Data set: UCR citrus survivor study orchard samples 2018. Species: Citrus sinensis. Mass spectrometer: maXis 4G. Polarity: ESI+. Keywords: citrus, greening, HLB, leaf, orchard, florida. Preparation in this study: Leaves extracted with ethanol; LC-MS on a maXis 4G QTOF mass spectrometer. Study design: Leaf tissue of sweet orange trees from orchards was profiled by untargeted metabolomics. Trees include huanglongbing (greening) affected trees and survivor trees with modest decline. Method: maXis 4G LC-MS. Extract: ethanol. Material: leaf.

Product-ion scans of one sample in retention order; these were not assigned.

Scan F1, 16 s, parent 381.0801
mz,Relative
116.071,1923
117.074,93
177.054,85
201.014,93
241.155,177
362.256,154
381.079,10000

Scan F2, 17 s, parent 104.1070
mz,Relative
86.060,673
87.044,1317
104.107,10000

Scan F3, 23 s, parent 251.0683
mz,Relative
84.082,565
97.027,549
102.024,471
104.072,471
106.052,848
126.054,581
127.036,1130
129.037,534
135.024,691
136.063,1021
137.060,801
138.072,612
142.070,644
144.063,706
147.118,644
161.967,534
162.053,832
179.032,754
186.024,2277
186.077,1036
187.029,502
188.058,1177
190.993,659
193.087,754
198.014,518
204.035,864
204.085,1115
251.069,10000

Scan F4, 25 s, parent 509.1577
mz,Relative
113.034,431
132.100,616
136.063,1147
177.054,875
229.088,496
251.068,4460
252.075,544
259.095,806
260.100,431
268.103,744
269.080,530
281.079,10000
282.083,1602
289.090,717
299.090,2554
317.076,417

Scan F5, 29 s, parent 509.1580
mz,Relative
136.063,2098
149.061,434
177.055,2830
178.057,531
229.085,598
230.090,562
245.115,726
251.068,4578
252.074,421
259.097,974
260.104,478
265.086,500
265.157,606
268.103,1058
269.078,845
281.079,10000
282.085,1603
283.082,487
289.090,2249
299.089,1925
300.094,664

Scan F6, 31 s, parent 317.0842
mz,Relative
101.023,419
105.034,10000
106.037,1384
123.046,731
147.032,546
229.086,516
259.096,924
273.096,508
297.062,538
317.083,7622

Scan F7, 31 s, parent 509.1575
mz,Relative
136.061,1309
145.028,492
177.055,1409
229.088,417
230.090,421
251.068,4209
252.070,938
259.096,471
260.099,443
265.083,402
265.155,436
268.108,782
269.078,764
281.078,10000
282.084,1608
289.090,1674
299.089,1851

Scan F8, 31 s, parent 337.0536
mz,Relative
85.030,530
95.085,335
109.028,460
115.050,343
116.068,694
121.060,312
127.040,538
127.082,320
145.044,452
149.131,335
152.113,398
160.074,905
163.144,312
176.070,445
177.074,335
188.075,304
189.049,335
212.045,320
219.016,382
278.058,406
293.136,367
303.135,304
306.050,374
315.112,538
321.177,351
335.082,679
335.126,421
337.055,10000

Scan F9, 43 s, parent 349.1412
mz,Relative
85.027,485
90.054,262
105.019,240
105.034,267
121.028,652
121.082,234
122.054,345
133.102,345
143.000,251
147.079,240
148.072,262
169.127,301
171.081,245
185.091,719
211.052,245
219.015,267
229.089,507
231.059,267
234.994,585
247.036,279
279.045,273
289.088,307
303.100,463
304.113,429
332.090,334
347.102,1544
347.147,881
349.144,10000

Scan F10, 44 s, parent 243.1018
mz,Relative
103.053,579
126.006,392
128.061,461
129.068,386
131.048,3086
141.069,723
143.051,510
147.043,544
155.084,592
159.046,1715
161.059,365
173.059,1136
175.038,868
185.059,847
187.036,1674
189.055,8291
190.056,482
197.061,530
201.052,2114
202.055,344
213.057,985
214.058,579
215.071,489
227.071,454
229.048,427
229.088,820
239.950,338
243.103,10000

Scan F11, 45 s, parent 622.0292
mz,Relative
127.039,1277
128.043,823
150.094,704
162.058,1862
166.082,740
227.928,620
249.072,955
259.096,836
267.943,919
290.080,811
297.060,1312
300.135,776
313.143,680
317.088,1814
317.126,740
327.118,692
331.104,1349
367.052,680
367.134,620
367.182,1301
393.296,1337
397.077,692
409.095,609
475.997,1157
477.989,692
505.132,632
559.007,787
622.026,10000

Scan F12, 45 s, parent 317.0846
mz,Relative
105.034,8306
106.037,667
123.045,533
147.030,459
155.034,604
259.095,355
273.095,605
317.085,10000

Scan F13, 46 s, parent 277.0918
mz,Relative
81.032,2263
83.049,483
85.026,1598
87.006,1255
99.045,1184
105.034,518
109.028,2888
127.039,10000
145.049,694
158.994,421
213.038,701
229.051,414
231.051,1191
259.093,778
275.079,533

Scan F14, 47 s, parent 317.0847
mz,Relative
101.023,311
105.034,7095
106.037,963
123.045,307
129.018,478
147.029,623
259.096,563
273.093,645
317.086,10000

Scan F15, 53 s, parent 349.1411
mz,Relative
99.041,428
101.023,459
105.034,449
113.019,439
113.036,551
127.010,388
127.038,837
128.036,378
131.085,398
146.939,398
160.075,755
162.135,398
164.063,571
168.958,459
173.049,480
179.033,428
179.060,439
185.994,582
191.143,439
228.075,408
229.080,408
249.059,408
281.020,571
304.115,459
333.022,561
347.096,4031
347.131,1459
349.144,10000

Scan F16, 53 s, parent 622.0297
mz,Relative
87.007,536
105.034,983
113.093,350
145.047,759
152.116,506
162.055,469
177.054,514
227.926,439
229.920,410
231.078,424
247.054,410
249.067,544
259.093,506
260.098,544
303.105,834
305.116,797
312.128,849
313.139,491
317.086,1393
324.063,566
331.096,1191
339.182,432
393.969,477
455.974,424
461.058,417
477.991,491
558.020,670
622.030,10000

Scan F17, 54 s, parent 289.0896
mz,Relative
101.006,370
127.038,1200
158.999,1000
161.048,360
175.042,490
183.076,350
185.057,660
189.025,380
202.085,440
208.083,370
215.058,390
215.137,360
221.039,380
229.086,4160
230.094,1060
243.046,2561
244.051,630
248.995,500
251.070,870
257.071,430
259.101,590
266.070,390
267.006,390
271.076,1080
275.083,710
276.081,420
287.110,970
289.088,10000

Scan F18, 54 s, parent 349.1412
mz,Relative
84.082,386
85.027,508
87.007,386
105.034,578
109.029,342
121.029,403
130.105,342
142.084,342
145.023,412
151.037,640
152.043,386
167.112,351
168.962,429
169.128,789
171.030,403
178.078,386
193.058,447
198.975,438
216.977,561
234.990,1245
245.010,421
265.057,473
303.103,1315
319.082,351
329.108,438
330.112,464
347.098,2673
349.142,10000

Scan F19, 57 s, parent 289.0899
mz,Relative
85.029,955
109.025,444
112.074,422
120.070,466
125.056,477
127.042,677
151.076,488
160.055,577
175.002,644
187.108,544
201.116,444
213.044,633
214.070,455
215.002,488
229.042,477
229.087,5151
230.096,1077
243.048,5293
244.050,799
251.067,3950
266.072,655
267.002,710
271.081,1299
273.079,477
275.073,822
285.012,710
287.078,511
289.089,10000

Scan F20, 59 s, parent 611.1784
mz,Relative
105.033,925
273.096,793
289.092,2593
297.059,1283
315.109,616
317.085,10000
318.090,1700
349.142,1521
350.146,887

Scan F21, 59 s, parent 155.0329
mz,Relative
81.035,1632
98.023,727
99.008,468
111.037,840
126.093,420
129.102,565
136.975,485
137.024,10000
138.025,1340
155.033,9014

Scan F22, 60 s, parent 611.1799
mz,Relative
105.033,654
289.090,1404
317.084,10000
318.090,1462
349.141,1096
350.147,964

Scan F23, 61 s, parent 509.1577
mz,Relative
105.032,454
177.053,714
229.084,433
251.069,4287
252.070,981
265.154,631
269.078,519
281.078,10000
282.083,1908
299.089,1766

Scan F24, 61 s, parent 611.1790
mz,Relative
105.033,587
289.088,1323
297.064,554
317.084,10000
318.087,1179
349.142,565
350.144,441

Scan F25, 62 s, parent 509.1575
mz,Relative
167.073,407
177.055,504
229.084,437
251.068,3630
252.069,577
269.084,462
281.079,10000
282.083,1240
299.091,1014

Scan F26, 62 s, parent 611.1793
mz,Relative
105.033,1237
289.090,1624
297.060,605
315.105,503
317.084,10000
318.090,1169
319.091,401
349.145,537
350.145,559

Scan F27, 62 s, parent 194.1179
mz,Relative
80.945,230
93.032,180
102.001,309
107.051,388
113.986,287
132.072,273
134.024,237
135.043,359
137.060,180
143.007,338
143.025,352
151.929,208
151.952,259
152.029,266
153.053,294
159.003,287
161.042,474
164.986,287
166.990,230
169.041,259
170.041,768
172.997,237
176.112,302
177.056,359
178.040,237
179.038,309
182.052,754
194.120,10000

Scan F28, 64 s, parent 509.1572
mz,Relative
127.039,550
177.055,706
227.091,557
251.068,4287
252.073,760
265.154,767
269.074,554
281.079,10000
282.084,2690
299.090,986

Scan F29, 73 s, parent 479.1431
mz,Relative
85.030,508
97.026,654
127.045,493
151.115,885
165.055,446
174.070,470
177.053,786
195.065,531
218.085,1501
219.081,839
231.057,516
234.116,1070
236.089,539
251.068,10000
252.073,2642
253.120,454
259.107,1055
269.080,1809
279.141,570
296.152,462
317.113,500
319.129,786
374.096,608
409.100,446
435.146,670
459.209,462
477.184,593
479.141,1779

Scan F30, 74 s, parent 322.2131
mz,Relative
117.035,511
145.028,4368
162.055,5786
177.055,9492
178.056,502
234.112,5698
251.137,842
281.081,1409
282.079,425
305.187,2037
322.214,10000
